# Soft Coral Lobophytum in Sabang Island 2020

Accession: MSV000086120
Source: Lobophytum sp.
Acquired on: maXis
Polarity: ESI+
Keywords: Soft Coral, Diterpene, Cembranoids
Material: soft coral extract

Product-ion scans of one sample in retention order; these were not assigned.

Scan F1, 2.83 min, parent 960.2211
>70%: 644.0104 | 30-70%: 339.1837 | 10-30%: 341.1947 | <10%: 340.1925, 342.2007, 343.2151, 357.1968, 622.0302, 645.0170

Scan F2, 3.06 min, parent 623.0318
>70%: 540.0038, 623.0314 | 30-70%: 477.9850 | 10-30%: 331.9435, 393.9637, 413.9709, 415.9655, 455.9821, 475.9889, 558.0153

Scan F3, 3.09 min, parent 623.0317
>70%: 540.0040, 623.0311 | 30-70%: 477.9851 | 10-30%: 393.9633, 413.9708, 415.9670, 455.9823, 475.9890, 541.0062, 558.0150

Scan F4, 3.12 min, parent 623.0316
>70%: 540.0032, 623.0313 | 30-70%: 477.9849 | 10-30%: 331.9439, 393.9634, 413.9705, 415.9662, 455.9819, 475.9894, 558.0143

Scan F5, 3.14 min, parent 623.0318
>70%: 540.0037, 623.0317 | 30-70%: 477.9854 | 10-30%: 331.9436, 393.9634, 413.9700, 415.9657, 455.9824, 475.9900, 558.0150

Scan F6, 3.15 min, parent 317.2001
>70%: 93.0388, 105.0391, 107.0555, 119.0575, 133.0748, 145.0768, 157.0769, 159.0934, 161.0725, 173.1101

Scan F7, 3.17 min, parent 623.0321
>70%: 540.0039, 623.0316 | 10-30%: 393.9633, 413.9702, 415.9660, 455.9833, 475.9894, 477.9858, 558.0149 | <10%: 541.0067

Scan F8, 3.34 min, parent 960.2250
>70%: 644.0120 | 30-70%: 339.1818, 341.1970, 343.2126 | 10-30%: 340.1880, 342.2077, 357.1992, 622.0344, 645.0176 | <10%: 325.0374

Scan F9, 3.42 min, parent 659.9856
>70%: 341.1964 | 10-30%: 342.2048, 343.2180 | <10%: 339.1924, 340.1857, 357.1945, 358.1246, 361.2224

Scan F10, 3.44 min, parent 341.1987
>70%: 341.1998 | 10-30%: 339.1845 | <10%: 93.0384, 119.0578, 121.0412, 142.0512, 145.0763, 189.1451, 230.8414, 283.1304

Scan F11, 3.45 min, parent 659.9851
>70%: 341.1992 | 10-30%: 342.2030, 343.2116 | <10%: 339.1808, 345.2319, 361.2221, 622.0294

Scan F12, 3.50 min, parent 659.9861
>70%: 341.1989 | 10-30%: 339.1849, 342.2046, 343.2112 | <10%: 345.2282

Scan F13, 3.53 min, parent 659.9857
>70%: 341.1990 | 30-70%: 342.2027 | 10-30%: 343.2137 | <10%: 323.1832, 339.1825, 344.2233, 345.2277, 357.1917, 359.2038, 361.2312

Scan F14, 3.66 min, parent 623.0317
>70%: 540.0039, 623.0314 | 30-70%: 477.9855 | 10-30%: 393.9630, 413.9697, 415.9665, 455.9824, 475.9899, 541.0072, 558.0151

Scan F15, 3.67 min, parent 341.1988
>70%: 341.1989 | <10%: 143.0585, 187.0897, 294.0477, 339.1844

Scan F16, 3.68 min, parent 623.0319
>70%: 540.0041, 623.0318 | 10-30%: 393.9633, 413.9707, 415.9662, 455.9833, 475.9898, 477.9853, 558.0148 | <10%: 541.0071

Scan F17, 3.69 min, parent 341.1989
>70%: 341.1983 | <10%: 133.0771, 135.0910, 145.0751, 175.1281, 240.2169, 336.9021, 339.1878

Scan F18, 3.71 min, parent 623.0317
>70%: 540.0037, 623.0319 | 10-30%: 393.9629, 413.9698, 415.9661, 455.9826, 475.9895, 477.9851, 558.0149 | <10%: 541.0068

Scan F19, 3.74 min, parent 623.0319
>70%: 540.0040, 623.0316 | 30-70%: 477.9856 | 10-30%: 393.9633, 413.9703, 415.9661, 455.9830, 475.9898, 558.0151 | <10%: 331.9439

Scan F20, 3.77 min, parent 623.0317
>70%: 540.0036, 623.0316 | 30-70%: 477.9853 | 10-30%: 393.9637, 413.9706, 415.9659, 455.9833, 475.9895, 541.0071, 558.0154

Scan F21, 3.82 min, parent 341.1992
>70%: 341.1992 | 10-30%: 339.1833 | <10%: 91.0237, 123.0530, 123.0912, 155.0625, 159.0968, 168.0424, 175.0911, 185.1084

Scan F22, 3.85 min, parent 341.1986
>70%: 341.1986 | 10-30%: 339.1821 | <10%: 107.0575, 121.0714, 123.0516, 133.0740, 142.0469, 143.0596, 145.0764, 267.2010

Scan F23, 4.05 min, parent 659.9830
>70%: 341.1998 | 30-70%: 343.2133 | 10-30%: 342.2053 | <10%: 325.1996, 339.1817, 340.1861, 356.1919, 359.2143, 536.9648

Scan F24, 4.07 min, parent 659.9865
>70%: 341.1993, 343.2163 | 10-30%: 325.1976, 339.1873, 342.2057 | <10%: 184.0619, 343.1367, 344.2203, 357.1870, 359.2027

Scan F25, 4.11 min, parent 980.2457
>70%: 359.2108, 644.0121 | 10-30%: 341.1997, 357.1958, 360.2097, 361.2265, 645.0097 | <10%: 325.2004, 343.2122, 646.0007

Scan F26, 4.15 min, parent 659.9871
>70%: 341.1990 | 30-70%: 343.2137 | 10-30%: 325.1996, 339.1857, 340.1845, 342.2010, 344.2161, 345.2361, 357.1922, 361.2292

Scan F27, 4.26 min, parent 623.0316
>70%: 540.0036, 623.0315 | 30-70%: 477.9850 | 10-30%: 393.9637, 413.9715, 415.9669, 455.9825, 475.9897, 541.0060, 558.0155

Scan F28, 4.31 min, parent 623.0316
>70%: 540.0038, 623.0320 | 30-70%: 477.9854 | 10-30%: 331.9444, 393.9633, 413.9703, 415.9657, 455.9828, 475.9897, 558.0150

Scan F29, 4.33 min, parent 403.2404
>70%: 343.2124 | 10-30%: 149.1091, 161.1111, 344.2181, 403.2436 | <10%: 107.0559, 135.0903, 147.0939, 159.0927, 285.2083

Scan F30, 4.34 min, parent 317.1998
>70%: 105.0405, 107.0554, 119.0571, 133.0747, 161.0719 | 30-70%: 93.0377, 131.0585, 157.0787, 159.0932, 171.0944

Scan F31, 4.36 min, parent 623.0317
>70%: 540.0043, 623.0316 | 30-70%: 477.9856 | 10-30%: 393.9637, 413.9708, 415.9662, 455.9837, 475.9905, 541.0069, 558.0154

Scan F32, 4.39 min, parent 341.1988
>70%: 341.1982 | 30-70%: 166.1008 | 10-30%: 339.1828 | <10%: 91.0228, 93.0358, 133.0735, 145.0777, 173.1102, 183.0988, 331.2014

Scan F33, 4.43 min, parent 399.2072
>70%: 339.1850, 341.1960, 399.2080 | 30-70%: 115.9324, 321.1683, 343.2104 | 10-30%: 81.9723, 147.0901, 340.1888, 381.2012

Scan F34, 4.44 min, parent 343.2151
>70%: 343.2149 | 30-70%: 341.1963 | 10-30%: 121.0741, 147.0903 | <10%: 123.0897, 145.0786, 155.0610, 166.1009, 183.0976, 285.2105

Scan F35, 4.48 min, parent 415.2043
>70%: 119.0572 | 10-30%: 107.0548, 135.0549, 355.1792 | <10%: 120.0583, 121.0729, 161.0716, 188.9080, 227.0833

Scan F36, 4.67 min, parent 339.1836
>70%: 339.1841 | 30-70%: 135.0905, 337.0952 | 10-30%: 93.0377, 123.0520, 133.0771, 137.0344, 157.0736, 161.1152, 337.1868

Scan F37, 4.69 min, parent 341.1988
>70%: 341.1990 | <10%: 93.0387, 105.0405, 107.0547, 131.0596, 133.0746, 159.0925, 181.0844, 191.0176, 339.1808

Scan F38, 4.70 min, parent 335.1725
>70%: 165.0676 | 10-30%: 107.0561, 131.0586, 149.0713, 166.0701, 177.0708, 189.0682, 203.0874, 205.1016 | <10%: 191.0865

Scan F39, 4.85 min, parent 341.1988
>70%: 341.1989 | 10-30%: 339.1831 | <10%: 91.0211, 105.0413, 133.0776, 138.0700, 145.0772, 163.1279, 324.1932

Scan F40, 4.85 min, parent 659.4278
>70%: 341.1983 | 10-30%: 339.1826, 342.2031, 343.2128 | <10%: 340.1857, 345.2274

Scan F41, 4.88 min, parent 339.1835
>70%: 339.1826 | 10-30%: 119.0561 | <10%: 91.0227, 95.0554, 109.0341, 131.0581, 133.0413, 147.0547, 163.0901, 169.0779

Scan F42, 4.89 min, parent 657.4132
>70%: 339.1827, 341.1985 | 10-30%: 340.1867, 342.2024, 343.2145, 357.1939

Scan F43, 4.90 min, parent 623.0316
>70%: 540.0037, 623.0311 | 30-70%: 477.9854 | 10-30%: 393.9631, 413.9702, 455.9824, 475.9890, 558.0150 | <10%: 415.9658, 541.0057

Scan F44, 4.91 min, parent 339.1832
>70%: 339.1819 | 10-30%: 93.0381, 95.0168, 96.9985, 119.0579, 121.0390, 135.0921, 147.0943, 189.1045, 300.2245

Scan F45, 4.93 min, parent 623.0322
>70%: 540.0045, 623.0317 | 10-30%: 393.9630, 455.9827, 475.9900, 477.9854, 558.0156 | <10%: 413.9710, 415.9667, 541.0073

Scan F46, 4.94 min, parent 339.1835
>70%: 339.1836 | 10-30%: 91.0235, 131.0592, 135.0905, 145.0771 | <10%: 133.0741, 139.0866, 172.1030, 209.1161, 227.1303

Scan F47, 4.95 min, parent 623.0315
>70%: 540.0036, 623.0316 | 30-70%: 477.9850 | 10-30%: 331.9432, 393.9627, 413.9710, 415.9660, 455.9829, 475.9890, 558.0149

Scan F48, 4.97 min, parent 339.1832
>70%: 339.1814 | 30-70%: 95.0547, 105.0409, 119.0590 | 10-30%: 121.0714, 145.0222, 159.0905, 185.1129

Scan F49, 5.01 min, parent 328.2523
>70%: 105.0396, 119.0576, 157.0774, 159.0934, 199.1295, 286.2398, 328.2526 | 30-70%: 95.0539, 133.0751, 269.2137

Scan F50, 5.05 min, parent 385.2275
>70%: 327.2171, 385.2272 | 30-70%: 157.0801, 325.1982 | 10-30%: 105.0384, 119.0565, 145.0751, 159.0935, 269.2161, 383.2134

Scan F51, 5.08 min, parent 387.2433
>70%: 387.2416 | 30-70%: 327.2155, 385.2256 | 10-30%: 147.0942, 325.2053, 328.2174, 371.1866 | <10%: 105.0379, 159.0911, 341.1707

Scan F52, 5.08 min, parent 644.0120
>70%: 341.1979 | 30-70%: 327.2169, 343.2149 | 10-30%: 325.2039, 339.1863, 342.2066, 644.0155 | <10%: 264.2592, 502.4902, 602.0262

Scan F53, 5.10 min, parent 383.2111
>70%: 383.2103 | 10-30%: 323.1867 | <10%: 105.0398, 119.0585, 121.0729, 131.0598, 325.2045, 339.1804, 341.2023, 381.1966

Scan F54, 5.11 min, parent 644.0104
>70%: 341.1982 | 30-70%: 343.2146 | 10-30%: 325.2020, 339.1820, 342.2023, 644.0114 | <10%: 327.2241, 344.2228, 602.0157, 622.0392

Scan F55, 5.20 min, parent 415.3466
>70%: 115.0582 | 30-70%: 116.0419 | 10-30%: 70.0296, 379.3253 | <10%: 116.0598, 133.0713, 141.0406, 380.3087, 397.3329, 398.3220

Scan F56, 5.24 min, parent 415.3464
>70%: 115.0579, 116.0424 | 10-30%: 70.0297, 336.3126, 379.3235, 380.3067 | <10%: 173.1125, 282.2686, 397.3337, 398.3255

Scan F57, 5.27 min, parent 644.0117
>70%: 327.2182 | 10-30%: 328.2236, 329.2340, 341.2033 | <10%: 325.1996, 326.2056, 339.1856, 342.2065, 644.0023

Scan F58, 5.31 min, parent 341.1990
>70%: 341.1992 | <10%: 81.0380, 105.0393, 120.0600, 133.0722, 135.0892, 157.0777, 171.0963, 285.2091, 339.1819

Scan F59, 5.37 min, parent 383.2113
>70%: 383.2127 | 10-30%: 323.1824 | <10%: 107.0563, 123.0903, 133.0769, 137.0691, 149.0715, 171.0943, 325.2039, 341.2044

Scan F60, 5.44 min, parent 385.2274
>70%: 385.2275 | 10-30%: 325.2033, 383.2098 | <10%: 91.0224, 133.0747, 135.0897, 143.0592, 147.0914, 161.1101, 323.1869

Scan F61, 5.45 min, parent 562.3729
>70%: 104.0769, 562.3726 | 10-30%: 132.0753 | <10%: 105.0793

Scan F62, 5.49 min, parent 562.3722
>70%: 562.3693 | 30-70%: 104.0768 | 10-30%: 132.0754 | <10%: 140.0387, 145.0755, 243.1180, 339.1892, 427.1222, 435.2291, 526.2784

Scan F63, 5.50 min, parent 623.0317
>70%: 540.0038, 623.0319 | 30-70%: 477.9858 | 10-30%: 393.9639, 413.9699, 415.9661, 455.9825, 475.9896, 558.0150 | <10%: 541.0070

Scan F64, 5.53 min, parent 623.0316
>70%: 540.0035, 623.0317 | 30-70%: 477.9847 | 10-30%: 393.9630, 413.9703, 415.9660, 455.9828, 475.9897, 558.0146 | <10%: 541.0068

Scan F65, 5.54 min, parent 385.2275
>70%: 385.2273 | 10-30%: 325.2037 | <10%: 119.0555, 133.0753, 161.1097, 323.1869, 326.2066, 341.1682, 359.1807, 383.2130

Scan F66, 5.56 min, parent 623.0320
>70%: 540.0038, 623.0318 | 30-70%: 325.2032 | 10-30%: 393.9632, 413.9708, 455.9838, 475.9895, 477.9853, 558.0156 | <10%: 415.9661

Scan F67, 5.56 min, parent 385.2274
>70%: 385.2267 | 10-30%: 325.2025, 359.1798 | <10%: 84.9273, 273.0995, 323.1900, 326.2064, 341.1689, 342.1751, 383.2121

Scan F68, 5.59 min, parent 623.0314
>70%: 325.2033 | 30-70%: 540.0042, 623.0322 | 10-30%: 477.9853, 558.0153 | <10%: 322.1950, 393.9634, 415.9664, 455.9822, 475.9900

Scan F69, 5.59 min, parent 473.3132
>70%: 322.1947 | 30-70%: 322.6965, 331.2003 | 10-30%: 323.1980, 331.7021 | <10%: 313.1889, 332.2033, 341.1691, 359.1805

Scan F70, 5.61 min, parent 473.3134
>70%: 322.1946 | 30-70%: 322.6963, 331.2001 | 10-30%: 323.1979, 331.7018 | <10%: 313.1885, 332.2034, 341.1679, 359.1808

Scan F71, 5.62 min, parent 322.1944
>70%: 322.1944 | 30-70%: 180.0778, 189.0833 | 10-30%: 81.0363, 107.0561, 119.0572, 135.0903, 147.0923, 171.0711, 198.0893

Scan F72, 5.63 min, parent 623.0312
>70%: 540.0037, 623.0317 | 10-30%: 325.2032, 393.9633, 415.9657, 455.9824, 475.9894, 477.9849, 558.0148 | <10%: 413.9706

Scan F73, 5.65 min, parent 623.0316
>70%: 540.0037, 623.0315 | 30-70%: 477.9856 | 10-30%: 325.2032, 393.9639, 413.9703, 415.9664, 455.9831, 475.9890, 558.0151

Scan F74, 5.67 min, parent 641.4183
>70%: 339.1830 | 10-30%: 325.2030, 340.1861 | <10%: 326.2056

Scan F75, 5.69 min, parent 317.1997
>70%: 105.0397, 107.0558, 119.0572, 131.0589, 133.0753, 145.0765, 147.0918, 157.0777, 161.0723, 175.0892

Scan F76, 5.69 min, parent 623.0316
>70%: 540.0039, 623.0317 | 10-30%: 393.9630, 413.9704, 415.9654, 455.9826, 475.9900, 477.9853, 558.0146 | <10%: 541.0064

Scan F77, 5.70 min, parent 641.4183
>70%: 339.1832 | 30-70%: 325.2034 | 10-30%: 340.1866 | <10%: 326.2065

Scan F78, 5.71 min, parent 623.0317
>70%: 540.0040, 623.0317 | 10-30%: 393.9637, 455.9826, 475.9897, 477.9848, 558.0156 | <10%: 413.9701, 415.9662, 541.0063

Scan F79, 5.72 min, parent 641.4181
>70%: 325.2029, 339.1834 | 10-30%: 326.2064, 327.2176, 340.1862, 341.1985 | <10%: 323.1875, 329.2358

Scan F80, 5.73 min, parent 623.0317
>70%: 540.0038, 623.0317 | 30-70%: 477.9846 | 10-30%: 393.9631, 413.9702, 415.9663, 455.9826, 475.9891, 558.0151 | <10%: 541.0064

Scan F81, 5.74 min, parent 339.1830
>70%: 339.1828 | <10%: 93.0387, 97.0353, 107.0570, 119.0584, 135.0898, 159.0929, 169.0799, 173.1055, 201.0289

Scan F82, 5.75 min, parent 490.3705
>70%: 490.3702 | 30-70%: 104.0770 | 10-30%: 132.0735, 313.2617 | <10%: 95.0548, 133.0782, 239.2240, 325.2013, 343.1883, 359.1817

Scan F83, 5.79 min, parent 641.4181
>70%: 325.2030 | 10-30%: 326.2066, 339.1830 | <10%: 340.1874, 341.1988

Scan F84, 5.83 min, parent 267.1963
>70%: 197.1122, 267.1959 | 30-70%: 143.0602, 155.0619, 157.0767, 159.0941, 169.0790, 171.0948, 183.0963, 211.1298

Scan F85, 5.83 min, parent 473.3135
>70%: 322.1947 | 30-70%: 322.6963, 331.2000 | 10-30%: 323.1978, 331.7025, 359.1808 | <10%: 189.0826, 313.1895, 341.1694, 377.1914

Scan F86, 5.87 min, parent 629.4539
>70%: 325.2029 | 30-70%: 327.2184 | 10-30%: 326.2054 | <10%: 328.2228

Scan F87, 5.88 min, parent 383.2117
>70%: 383.2109 | 30-70%: 323.1880, 325.2017 | <10%: 107.0561, 121.0710, 143.0600, 159.0949, 324.1870, 340.1892, 359.1799

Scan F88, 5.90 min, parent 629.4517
>70%: 325.2034 | 30-70%: 327.2187 | 10-30%: 326.2065, 328.2231

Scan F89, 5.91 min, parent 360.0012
>70%: 358.2256 | 10-30%: 121.0727, 255.1958, 301.2020 | <10%: 107.0567, 119.0559, 133.0729, 149.1085, 159.0966, 283.1938

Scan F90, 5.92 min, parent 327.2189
>70%: 327.2189 | 30-70%: 325.2030 | <10%: 107.0569, 121.0749, 131.0585, 133.0739, 143.0614, 145.0759, 201.1459, 269.2132

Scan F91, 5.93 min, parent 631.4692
>70%: 327.2190 | 30-70%: 325.2034 | 10-30%: 328.2218 | <10%: 326.2068, 329.2314

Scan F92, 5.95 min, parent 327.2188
>70%: 325.2021, 327.2189 | 10-30%: 121.0742, 131.0593, 157.0793 | <10%: 95.0549, 107.0557, 119.0588, 155.0603, 159.0915

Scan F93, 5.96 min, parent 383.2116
>70%: 323.1864, 383.2127 | 10-30%: 93.0381, 95.0541, 119.0571, 159.0940, 173.1086, 324.1906, 325.2019, 327.2179

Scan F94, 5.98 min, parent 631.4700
>70%: 327.2191 | 10-30%: 325.2028, 328.2224 | <10%: 326.2066, 343.1852

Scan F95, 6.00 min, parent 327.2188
>70%: 325.2021 | 30-70%: 327.2164 | <10%: 93.0369, 109.0348, 131.0572, 133.0737, 147.0916, 154.9175, 213.1445, 242.9052

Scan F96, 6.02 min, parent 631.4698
>70%: 327.2190 | 30-70%: 325.2028 | 10-30%: 326.2064, 328.2221

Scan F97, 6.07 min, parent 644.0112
>70%: 325.2023, 327.2186 | 30-70%: 328.2219, 339.1817, 341.1996 | 10-30%: 264.2563, 326.2068, 342.2023, 502.4934, 520.5058

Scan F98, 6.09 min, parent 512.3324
>70%: 98.9536, 154.9868 | 30-70%: 88.0062, 106.0197, 172.9985, 327.3157, 425.2950 | 10-30%: 75.0099, 185.9963, 407.2829

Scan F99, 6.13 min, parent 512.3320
>70%: 98.9532, 154.9870 | 30-70%: 88.0071, 106.0197, 172.9995, 327.3150, 425.2976 | 10-30%: 85.0675, 185.9953, 407.2848

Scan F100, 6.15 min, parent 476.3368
>70%: 473.2839 | 30-70%: 181.0845, 324.3137, 474.2902 | 10-30%: 190.0896, 306.3029, 324.2099, 324.7118, 343.1850, 361.1951

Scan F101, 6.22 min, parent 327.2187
>70%: 327.2187 | 10-30%: 105.0394, 325.2041 | <10%: 93.0388, 109.0703, 119.0583, 131.0585, 159.0940, 171.0938, 213.1484

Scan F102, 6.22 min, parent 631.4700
>70%: 327.2193 | 30-70%: 325.2039 | 10-30%: 328.2230 | <10%: 326.2076

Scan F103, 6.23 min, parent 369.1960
>70%: 327.2197 | 30-70%: 369.1962 | 10-30%: 100.9394, 119.0567, 328.2234 | <10%: 105.0392, 107.0574, 133.0767, 135.0912, 270.9633

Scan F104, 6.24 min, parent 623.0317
>70%: 540.0042, 623.0315 | 30-70%: 477.9850 | 10-30%: 393.9637, 413.9705, 415.9662, 455.9830, 475.9896, 541.0066, 558.0149

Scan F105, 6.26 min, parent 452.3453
>70%: 432.3172 | 30-70%: 434.3339 | 10-30%: 126.0037, 164.0244, 182.0365, 376.2904, 433.3230, 435.3358 | <10%: 108.9755, 165.0084

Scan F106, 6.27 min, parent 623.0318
>70%: 540.0038, 623.0317 | 30-70%: 477.9854 | 10-30%: 331.9434, 393.9632, 413.9698, 415.9669, 455.9821, 475.9896, 558.0153

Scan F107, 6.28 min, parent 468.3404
>70%: 294.3033 | 30-70%: 312.3152 | 10-30%: 98.9533, 142.0005, 154.9866, 295.3056, 425.2957 | <10%: 172.9978, 313.3233, 466.3237

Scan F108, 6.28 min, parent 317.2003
>70%: 105.0403, 133.0746 | 30-70%: 107.0559, 119.0575, 145.0768, 157.0788, 159.0939, 161.0731, 173.1105, 183.0967

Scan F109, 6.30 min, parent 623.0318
>70%: 540.0041, 623.0314 | 30-70%: 477.9858 | 10-30%: 393.9631, 413.9704, 415.9667, 455.9830, 475.9896, 558.0156 | <10%: 541.0068

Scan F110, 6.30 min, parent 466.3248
>70%: 294.3030 | 10-30%: 295.3066, 312.3148, 466.3234 | <10%: 154.9865, 313.3185, 392.2858, 448.3126

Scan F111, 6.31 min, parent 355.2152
>70%: 355.2150 | 10-30%: 353.1944 | <10%: 119.0570, 143.0586, 145.0768, 195.0972, 220.9110, 240.1248, 340.3535, 353.1415

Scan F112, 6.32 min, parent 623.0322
>70%: 540.0040, 623.0314 | 30-70%: 477.9849 | 10-30%: 393.9630, 413.9702, 415.9663, 455.9825, 475.9907, 558.0151 | <10%: 541.0063

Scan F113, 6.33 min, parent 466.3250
>70%: 294.3033 | 10-30%: 295.3067, 312.3144 | <10%: 154.9864, 313.3182, 392.2852, 448.3137, 464.2321, 466.3242

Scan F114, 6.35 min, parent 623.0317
>70%: 540.0037, 623.0317 | 30-70%: 477.9857 | 10-30%: 393.9636, 413.9708, 415.9665, 455.9831, 475.9890, 558.0152 | <10%: 541.0062

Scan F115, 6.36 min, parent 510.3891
>70%: 104.0769, 184.0523 | 30-70%: 510.3883 | 10-30%: 86.0631, 124.9725 | <10%: 105.0806

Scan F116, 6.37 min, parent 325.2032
>70%: 325.2033 | <10%: 147.0947, 157.0788, 171.0936, 184.0531, 188.9321, 269.2138, 282.3013, 315.1541, 323.1856

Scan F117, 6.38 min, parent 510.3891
>70%: 104.0770, 184.0522 | 30-70%: 510.3880 | 10-30%: 86.0642, 124.9725 | <10%: 105.0797, 166.0396, 185.0547

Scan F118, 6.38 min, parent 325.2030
>70%: 325.2033 | <10%: 83.0527, 107.0542, 116.9579, 119.0616, 123.0924, 143.0615, 145.0793, 282.3018, 323.1819
